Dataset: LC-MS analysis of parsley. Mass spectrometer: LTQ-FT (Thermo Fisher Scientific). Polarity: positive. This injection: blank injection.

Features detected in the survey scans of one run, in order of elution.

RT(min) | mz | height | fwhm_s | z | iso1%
96.68 | 502.6061 | 1.6e4 | 19 | - | -
96.68 | 1105.7011 | 1.2e4 | 13 | - | -
96.68 | 394.9076 | 1.2e4 | 23 | - | -
96.68 | 368.5783 | 9.3e3 | 15 | - | -
96.68 | 921.4266 | 9.2e3 | 28 | - | -
96.68 | 997.6080 | 5.6e3 | 21 | - | -
96.68 | 559.8876 | 5.5e3 | 76 | - | -
96.68 | 450.7872 | 5.2e3 | 187 | - | -
96.71 | 789.7999 | 1.4e4 | 17 | - | -
96.71 | 1382.1069 | 1.2e4 | 13 | - | -
96.71 | 460.7238 | 1.0e4 | 25 | - | -
96.71 | 425.2808 | 8.9e3 | 19 | - | -
96.71 | 329.2678 | 4.3e3 | 42 | - | -
96.71 | 696.5033 | 4.2e3 | 34 | - | -
96.75 | 930.7482 | 5.0e3 | 32 | - | -
96.75 | 1120.7704 | 4.2e3 | 13 | - | -
96.78 | 253.0859 | 1.6e4 | 38 | - | -
96.78 | 502.6120 | 1.4e4 | 23 | - | -
96.78 | 480.7062 | 6.7e3 | 374 | - | -
96.78 | 341.2506 | 6.1e3 | 13 | - | -
96.78 | 702.5355 | 5.1e3 | 49 | - | -
96.78 | 422.7951 | 4.2e3 | 30 | - | -
96.82 | 552.8499 | 1.7e4 | 13 | - | -
96.82 | 502.5966 | 9.4e3 | 13 | - | -
96.82 | 637.5403 | 7.7e3 | 66 | 1 | 43
96.82 | 394.8977 | 7.2e3 | 11 | - | -
96.82 | 343.2663 | 6.3e3 | 70 | - | -
96.82 | 521.0910 | 5.5e3 | 38 | - | -
96.82 | 682.4876 | 4.6e3 | 30 | - | -
96.82 | 658.5709 | 4.3e3 | 32 | - | -
96.85 | 1382.0651 | 1.2e4 | 11 | - | -
96.85 | 1348.9179 | 9.7e3 | 198 | - | -
96.85 | 502.5896 | 9.2e3 | 11 | - | -
96.85 | 460.7262 | 7.7e3 | 38 | - | -
96.85 | 394.8925 | 7.3e3 | 15 | - | -
96.85 | 198.1852 | 6.5e3 | 28 | - | -
96.85 | 552.8316 | 4.4e3 | 21 | - | -
96.85 | 510.4920 | 4.3e3 | 21 | - | -
96.85 | 327.6319 | 4.1e3 | 28 | - | -
96.85 | 520.3116 | 4.1e3 | 32 | - | -
96.89 | 425.2706 | 5.8e3 | 13 | - | -
96.89 | 415.2536 | 5.5e3 | 13 | - | -
96.89 | 1351.4531 | 4.8e3 | 83 | - | -
96.89 | 563.2454 | 4.2e3 | 25 | - | -
96.92 | 359.2611 | 7.0e3 | 51 | - | -
96.92 | 996.6060 | 5.9e3 | 40 | - | -
96.92 | 667.5150 | 5.4e3 | 45 | - | -
96.92 | 864.6264 | 5.2e3 | 30 | - | -
96.92 | 297.2424 | 4.0e3 | 25 | - | -
96.96 | 671.5461 | 1.2e4 | 57 | - | -
96.99 | 253.0859 | 1.2e4 | 15 | - | -
97.03 | 482.1014 | 1.0e4 | 659 | - | -
97.03 | 368.5799 | 8.3e3 | 26 | - | -
97.03 | 929.7455 | 7.8e3 | 123 | - | -
97.03 | 425.2829 | 7.5e3 | 47 | - | -
97.03 | 606.4277 | 4.5e3 | 28 | - | -
97.06 | 394.9270 | 1.0e4 | 11 | - | -
97.06 | 425.3054 | 8.8e3 | 13 | - | -
97.06 | 775.5185 | 4.6e3 | 15 | - | -
97.06 | 481.9936 | 4.4e3 | 21 | - | -
97.10 | 789.8303 | 1.5e4 | 17 | - | -
97.10 | 394.9206 | 1.2e4 | 6 | - | -
97.10 | 460.7398 | 9.6e3 | 9 | - | -
97.10 | 425.2986 | 8.8e3 | 9 | - | -
97.10 | 931.7603 | 7.3e3 | 47 | - | -
97.10 | 345.2819 | 7.3e3 | 15 | - | -
97.10 | 324.2070 | 6.0e3 | 47 | - | -
97.10 | 448.2603 | 5.9e3 | 95 | - | -
97.10 | 495.2924 | 5.2e3 | 34 | - | -
97.10 | 849.0641 | 4.6e3 | 108 | - | -
97.10 | 747.8655 | 4.4e3 | 30 | - | -
97.14 | 517.9665 | 8.7e3 | 402 | - | -
97.14 | 517.4700 | 7.3e3 | 467 | - | -
97.14 | 519.3368 | 4.9e3 | 165 | - | -
97.17 | 685.4361 | 9.9e3 | 40 | - | -
97.17 | 341.2505 | 7.5e3 | 23 | - | -
97.17 | 750.9873 | 7.3e3 | 521 | - | -
97.17 | 952.5798 | 6.9e3 | 30 | - | -
97.17 | 789.7887 | 6.1e3 | 17 | - | -
97.17 | 440.2674 | 4.7e3 | 49 | - | -
97.17 | 616.8489 | 4.6e3 | 48 | - | -
97.17 | 518.2147 | 4.5e3 | 40 | - | -
97.21 | 343.2662 | 7.2e3 | 99 | - | -
97.21 | 371.2276 | 6.7e3 | 15 | - | -
97.21 | 426.2879 | 5.6e3 | 32 | - | -
97.21 | 430.3166 | 4.7e3 | 25 | - | -
97.24 | 502.5911 | 1.7e4 | 6 | - | -
97.24 | 394.8953 | 9.4e3 | 13 | - | -
97.24 | 371.1013 | 7.2e3 | 30 | - | -
97.24 | 834.6156 | 4.5e3 | 40 | - | -
97.28 | 1382.1228 | 1.4e4 | 27 | - | -
97.28 | 644.4950 | 1.1e4 | 38 | - | -
97.28 | 706.5838 | 6.6e3 | 27 | - | -
97.28 | 585.4701 | 4.2e3 | 19 | - | -
97.28 | 399.2533 | 4.2e3 | 30 | - | -
97.31 | 649.4503 | 9.9e3 | 27 | - | -
97.31 | 966.8235 | 6.8e3 | 44 | - | -
97.31 | 518.5885 | 6.7e3 | 290 | - | -
97.31 | 1288.1736 | 5.4e3 | 38 | - | -
97.31 | 658.5094 | 5.4e3 | 40 | - | -
